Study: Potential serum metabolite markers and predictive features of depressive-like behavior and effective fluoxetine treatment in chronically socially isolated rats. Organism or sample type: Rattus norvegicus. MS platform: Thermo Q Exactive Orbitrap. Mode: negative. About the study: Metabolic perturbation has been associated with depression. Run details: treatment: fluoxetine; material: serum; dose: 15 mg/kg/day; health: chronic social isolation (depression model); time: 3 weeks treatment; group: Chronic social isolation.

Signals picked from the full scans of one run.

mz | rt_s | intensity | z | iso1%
102.0571 | 603 | 4.4e5 | - | -
215.0151 | 603 | 3.7e5 | - | -
205.8403 | 603 | 3.7e5 | - | -
168.8372 | 603 | 3.0e5 | - | -
127.8715 | 603 | 2.8e5 | - | -
190.0946 | 603 | 2.4e5 | - | -
125.0023 | 603 | 2.2e5 | - | -
178.0516 | 603 | 1.9e5 | - | -
213.0176 | 603 | 1.7e5 | - | -
215.0567 | 603 | 1.6e5 | - | -
132.0315 | 603 | 5.9e4 | - | -
128.9343 | 606 | 4.6e5 | - | -
217.0160 | 606 | 4.1e5 | - | -
122.0260 | 606 | 3.1e5 | - | -
174.0149 | 606 | 2.9e5 | - | -
293.1143 | 606 | 2.4e5 | - | -
158.0832 | 606 | 1.5e5 | - | -
145.0517 | 606 | 1.4e5 | - | -
137.0254 | 606 | 1.3e5 | - | -
95.0147 | 609 | 4.6e5 | - | -
339.8975 | 609 | 3.5e5 | - | -
73.0296 | 609 | 2.6e5 | - | -
99.0097 | 609 | 2.3e5 | - | -
341.8943 | 609 | 2.3e5 | - | -
126.8822 | 609 | 2.1e5 | - | -
89.0477 | 609 | 1.7e5 | - | -
128.8793 | 609 | 1.7e5 | - | -
170.8718 | 609 | 1.4e5 | - | -
305.9181 | 609 | 1.4e5 | - | -
89.0026 | 609 | 1.3e5 | - | -
163.0258 | 609 | 1.3e5 | - | -
243.1348 | 609 | 1.2e5 | - | -
72.9932 | 609 | 1.0e5 | - | -
138.8614 | 609 | 4.6e4 | - | -
177.0412 | 613 | 4.1e5 | - | -
239.0774 | 613 | 3.3e5 | - | -
223.0463 | 613 | 2.7e5 | - | -
303.9209 | 613 | 1.9e5 | - | -
102.9579 | 613 | 1.9e5 | - | -
115.0413 | 613 | 1.9e5 | - | -
